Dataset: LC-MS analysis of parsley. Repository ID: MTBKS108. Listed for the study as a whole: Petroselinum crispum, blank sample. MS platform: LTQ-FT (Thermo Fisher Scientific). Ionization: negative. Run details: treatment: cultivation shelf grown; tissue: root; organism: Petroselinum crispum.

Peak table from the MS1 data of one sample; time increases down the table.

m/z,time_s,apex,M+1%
1002.3356,596,1.9e4,101
505.9155,596,1.8e4,-
954.8352,596,1.6e4,-
987.1703,596,1.4e4,-
680.8790,596,1.4e4,-
959.1750,596,1.3e4,-
702.8834,598,4.5e4,-
846.8604,598,2.6e4,-
557.9099,598,1.9e4,-
1016.3326,598,1.9e4,-
660.8919,598,1.6e4,-
552.7575,598,1.6e4,-
530.9140,598,1.6e4,-
789.6431,598,1.5e4,-
1130.8145,598,1.5e4,94
1354.0192,598,1.5e4,-
703.3843,598,1.4e4,-
272.9556,598,1.4e4,-
795.3608,598,1.4e4,-
560.7621,598,1.3e4,-
562.5156,598,1.2e4,-
839.3526,598,1.2e4,109
1074.3232,598,1.2e4,-
844.8617,599,6.1e4,-
964.8364,599,4.2e4,-
958.8423,599,4.0e4,-
962.2561,599,3.4e4,-
873.8570,599,3.3e4,61
732.8777,599,3.0e4,-
945.3453,599,2.9e4,85
774.8729,599,2.6e4,78
646.3945,599,2.5e4,-
957.8435,599,2.5e4,-
901.3532,599,2.4e4,-
558.4109,599,2.3e4,-
759.3765,599,2.3e4,-
738.8690,599,1.7e4,-
613.6960,599,1.6e4,-
426.9195,599,1.5e4,-
818.8636,599,1.5e4,-
790.8674,599,1.5e4,60
806.5353,599,1.5e4,101
904.3498,599,1.5e4,-
1159.8078,599,1.4e4,73
673.8910,602,5.8e4,61
701.8869,602,5.6e4,-
504.9151,602,5.5e4,-
902.8525,602,5.3e4,54
700.8860,602,4.8e4,-
787.8720,602,4.5e4,63
830.8640,602,3.7e4,-
772.8743,602,3.3e4,-
760.8747,602,3.1e4,45
815.8675,602,2.7e4,-
1073.8241,602,2.6e4,-
273.9623,602,2.3e4,-
832.3632,602,2.2e4,52
545.4121,602,1.9e4,73
518.8405,602,1.9e4,-
838.3540,602,1.7e4,91
644.3959,602,1.6e4,-
998.1695,602,1.6e4,-
1103.8184,602,1.5e4,-
845.0859,602,1.4e4,-
835.8640,602,1.3e4,-
797.8701,602,1.3e4,-
624.3892,602,1.3e4,-
860.8378,602,1.3e4,-
1018.8324,602,1.2e4,-
1217.8021,602,1.2e4,-
730.3807,603,5.2e4,-
674.8883,603,4.7e4,52
559.9114,603,3.8e4,-
519.2149,603,3.7e4,-
658.8924,603,2.8e4,-
1120.6270,603,2.7e4,-
960.8430,603,2.7e4,-
887.3544,603,2.7e4,-
1127.6522,603,2.4e4,-
888.8543,603,2.4e4,-
502.4192,603,2.2e4,-
1122.3755,603,2.0e4,-
587.4061,603,2.0e4,-
543.9130,603,1.9e4,102
563.8380,603,1.9e4,-
795.8602,603,1.9e4,65
959.3424,603,1.8e4,-
1125.8878,603,1.8e4,-
1002.8359,603,1.8e4,92
681.3790,603,1.7e4,62
932.8463,603,1.6e4,-
552.7485,603,1.6e4,-
483.0749,603,1.5e4,-
947.3427,603,1.4e4,-
872.3572,603,1.3e4,-
518.0933,603,1.3e4,-
794.8603,603,1.3e4,-
1017.3328,603,1.3e4,180
1071.8264,603,1.2e4,-
562.9558,605,3.6e4,-
517.7205,605,3.6e4,-
672.3912,605,3.6e4,-
562.0762,605,2.9e4,-
677.0274,605,2.7e4,-
561.1995,605,2.6e4,-
560.3254,605,2.5e4,-
602.4026,605,2.4e4,98
501.4206,605,2.3e4,-
737.8702,605,2.3e4,83
673.2266,605,2.1e4,-
675.7555,605,2.1e4,-
518.4666,605,1.9e4,-
952.8348,605,1.8e4,59
921.1825,605,1.8e4,-
875.8558,605,1.7e4,-
988.5042,605,1.7e4,-
807.5341,605,1.7e4,-
1001.8359,605,1.6e4,-
674.4885,605,1.6e4,-
910.3417,605,1.6e4,87
482.1039,605,1.5e4,-
589.4038,605,1.5e4,-
559.4541,605,1.4e4,-
737.3708,605,1.4e4,-
715.3834,605,1.4e4,-
851.8519,605,1.4e4,101
688.8678,605,1.3e4,-
761.3742,605,1.3e4,-
1059.8268,605,1.3e4,-
896.3428,605,1.2e4,-
890.3527,605,1.2e4,-
602.8831,607,4.8e4,42
389.9377,607,4.6e4,-
843.1054,607,4.1e4,-
703.8843,607,3.8e4,55
645.8951,607,3.6e4,-
614.7445,607,3.4e4,-
774.3732,607,3.1e4,-
630.8780,607,3.0e4,50
744.8587,607,2.8e4,63
959.6894,607,2.7e4,-
690.9176,607,2.1e4,-
481.1369,607,2.1e4,-
552.7361,607,2.0e4,-
772.3746,607,2.0e4,-
702.3859,607,2.0e4,-
610.5713,607,2.0e4,-
847.0757,607,1.9e4,-
873.3574,607,1.9e4,-
839.1723,607,1.8e4,-
479.8533,607,1.7e4,-
846.0796,607,1.7e4,-
966.1324,607,1.6e4,-
1045.8300,607,1.5e4,-
781.3632,607,1.4e4,110
671.9692,607,1.4e4,-
789.6162,607,1.4e4,-
841.1340,607,1.3e4,-
402.9171,609,5.6e4,25
612.6509,609,3.4e4,-
516.9765,609,3.3e4,-
967.4314,609,3.1e4,-
1124.1284,609,2.9e4,-
748.6501,609,2.5e4,-
747.0954,609,2.5e4,-
614.1478,609,2.2e4,-
601.4038,609,2.0e4,-
483.7245,609,1.7e4,-
616.9074,609,1.7e4,-
739.3687,609,1.5e4,71
615.7968,609,1.5e4,-
840.1522,609,1.5e4,-
480.4941,609,1.4e4,-
520.7179,609,1.4e4,-
303.9119,609,1.3e4,-
288.9365,611,2.5e4,-
531.8729,611,2.3e4,-
417.8925,611,1.4e4,-
601.0191,620,1.2e4,-
487.0392,623,1.9e4,32
373.0587,623,1.6e4,-
476.9562,633,1.5e4,-
488.7558,636,2.3e4,-
612.8795,636,1.5e4,-
352.8324,636,1.4e4,-
368.8065,638,3.0e4,-
232.8833,638,2.1e4,-
510.7379,638,2.0e4,-
528.7312,645,2.2e4,-
506.7495,645,1.8e4,-
580.6931,645,1.5e4,-
618.6487,645,1.5e4,-
438.8133,645,1.4e4,-
628.6663,647,3.3e4,-
538.7486,647,2.3e4,-
702.6099,647,1.9e4,-
786.5708,647,1.9e4,-
804.5431,647,1.6e4,-
954.4946,647,1.6e4,-
296.8822,647,1.5e4,-
788.5695,647,1.4e4,-
722.6439,647,1.4e4,-
706.6709,647,1.4e4,-
640.6812,647,1.3e4,-
554.7226,649,2.6e4,-
612.6923,649,2.3e4,-
802.5454,649,2.3e4,-
728.6009,649,2.2e4,-
870.5314,649,1.5e4,-
720.5808,649,1.4e4,-
970.4672,649,1.3e4,-
460.7436,649,1.2e4,-
696.6013,651,3.4e4,-
558.7111,651,2.8e4,-
718.5835,651,2.5e4,-
614.1561,651,2.2e4,-
690.9226,651,2.2e4,-
634.6233,651,2.1e4,-
734.5579,651,2.0e4,-
770.5455,651,1.9e4,-
318.8419,651,1.9e4,-
552.7419,651,1.8e4,-
698.5994,651,1.8e4,-
680.6272,651,1.6e4,-
786.5197,651,1.4e4,-
802.5238,651,1.4e4,-
876.4897,651,1.3e4,-
810.4996,651,1.2e4,-
806.5322,651,1.2e4,-
264.8828,654,6.1e4,-
180.9209,654,3.3e4,-
422.7877,654,2.7e4,-
666.5997,654,2.2e4,-
576.6832,654,2.2e4,-
722.5714,654,2.2e4,-
824.4753,654,2.1e4,-
602.6233,654,1.8e4,-
748.5632,654,1.7e4,-
562.6770,654,1.6e4,-
754.5207,654,1.6e4,-
614.1703,654,1.6e4,-
690.9400,654,1.4e4,-
822.5071,654,1.3e4,-
740.5430,654,1.3e4,-
732.5903,654,1.3e4,-
574.6853,656,6.2e4,-
678.6083,656,6.0e4,-
664.6023,656,5.1e4,-
700.5894,656,5.0e4,-
504.7298,656,4.9e4,-
526.7118,656,4.7e4,-
406.7623,656,4.3e4,-
610.6728,656,4.0e4,-
474.7497,656,3.9e4,-
580.6414,656,3.4e4,-
544.6836,656,3.2e4,-
492.7218,656,3.1e4,-
368.8066,656,3.1e4,-
564.6675,656,3.0e4,-
662.6341,656,2.9e4,-
232.8836,656,2.8e4,-
548.6939,656,2.7e4,-
800.5251,656,2.4e4,-
680.6052,656,2.4e4,-
702.5871,656,2.3e4,-
436.7937,656,2.1e4,-
384.8320,656,2.0e4,-
684.6152,656,1.9e4,-
458.7760,656,1.9e4,-
390.7883,656,1.9e4,-
542.7372,656,1.8e4,-
789.6203,656,1.6e4,-
650.6253,656,1.5e4,-
402.8041,656,1.4e4,-
612.6706,656,1.4e4,-
668.5978,656,1.4e4,-
724.5677,656,1.2e4,-
832.4283,656,1.2e4,-
400.8058,658,6.8e4,-
716.5635,658,4.4e4,-
628.6440,658,4.2e4,-
612.6413,658,3.8e4,-
354.8004,658,3.3e4,-
738.5449,658,2.9e4,-
718.5613,658,2.9e4,-
648.6283,658,2.8e4,-
300.8705,658,2.6e4,-
596.6668,658,2.5e4,-
180.9215,658,2.5e4,-
552.7364,658,2.2e4,-
632.6540,658,2.1e4,-
338.8266,658,2.1e4,-
710.6079,658,1.9e4,-
686.5844,658,1.8e4,-
614.6386,658,1.7e4,-
454.7660,658,1.7e4,-
830.4314,658,1.6e4,-
528.6797,658,1.4e4,-
670.6115,658,1.3e4,-
824.5031,658,1.3e4,-
438.7618,660,4.3e4,-
522.7232,660,3.8e4,-
818.5187,660,3.2e4,-
792.5277,660,1.8e4,-
440.7603,660,1.7e4,-
962.4483,660,1.5e4,-
406.8142,660,1.5e4,-
789.5930,660,1.3e4,-
524.7214,660,1.2e4,-
386.7999,662,6.8e4,-
560.6789,662,6.0e4,-
644.6400,662,4.7e4,-
728.6003,662,4.4e4,-
712.6270,662,4.3e4,-
348.8441,662,3.7e4,-
454.7874,662,3.6e4,-
628.6664,662,3.4e4,-
544.7053,662,3.4e4,-
880.5500,662,3.3e4,-
302.8386,662,3.2e4,-
730.5984,662,3.1e4,-
796.5891,662,3.0e4,-
812.5624,662,2.6e4,-
646.6375,662,2.6e4,-
696.6540,662,2.6e4,-
370.8258,662,2.5e4,-
802.5451,662,2.4e4,-
882.5482,662,2.3e4,-
864.5743,662,2.2e4,-
886.5071,662,2.2e4,-
476.7175,662,2.1e4,-
896.5254,662,2.1e4,-
714.6242,662,2.0e4,-
630.6645,662,1.8e4,-
552.7201,662,1.7e4,-
388.7983,662,1.4e4,-
820.5170,662,1.4e4,-
614.1255,662,1.4e4,-
470.7611,664,7.0e4,-
622.7099,664,5.7e4,-
722.6448,664,5.5e4,-
706.6703,664,5.4e4,-
806.6068,664,5.4e4,-
538.7487,664,4.6e4,-
790.6376,664,4.6e4,-
774.6582,664,4.0e4,-
640.6813,664,3.7e4,-
890.5674,664,3.6e4,-
606.7363,664,3.6e4,-
874.5941,664,3.4e4,-
1026.5463,664,3.0e4,-
976.5278,664,2.9e4,-
876.5920,664,2.8e4,-
960.5535,664,2.6e4,-
1381.7852,664,2.6e4,-
776.6558,664,2.6e4,-
1044.5211,664,2.5e4,-
792.6284,664,2.5e4,-
708.6678,664,2.3e4,-
1126.4816,664,2.2e4,-
472.7588,664,2.0e4,-
286.8646,664,1.5e4,-
590.7613,664,1.5e4,-
1010.5723,664,1.4e4,-
333.0590,666,4.3e4,-
958.5544,666,3.8e4,-
724.6429,666,3.0e4,-
974.5290,666,2.9e4,-
1042.5225,666,2.8e4,-
808.6044,666,2.6e4,-
944.5848,666,2.1e4,-
364.8694,668,4.2e4,-
510.9064,668,3.8e4,-
552.7286,668,3.3e4,-
686.7379,668,3.2e4,-
720.6833,668,3.2e4,-
1004.6116,668,3.2e4,-
584.8055,668,2.8e4,-
594.8673,668,2.4e4,-
500.8449,668,2.4e4,-
675.7058,668,2.0e4,-
368.4879,668,2.0e4,-
751.6818,668,1.8e4,-
366.8676,668,1.8e4,-
777.6880,668,1.8e4,-
802.6478,670,7.1e4,-
852.6638,670,7.0e4,22
968.5730,670,6.4e4,-
516.8184,670,6.4e4,-
448.8308,670,6.2e4,-
466.8031,670,6.1e4,-
702.7119,670,6.0e4,-
618.7513,670,5.6e4,-
382.8415,670,5.2e4,-
936.6250,670,5.2e4,-
970.5704,670,5.2e4,-
534.7904,670,4.8e4,-
938.6233,670,4.7e4,-
1052.5357,670,4.5e4,-
1038.5605,670,4.5e4,-
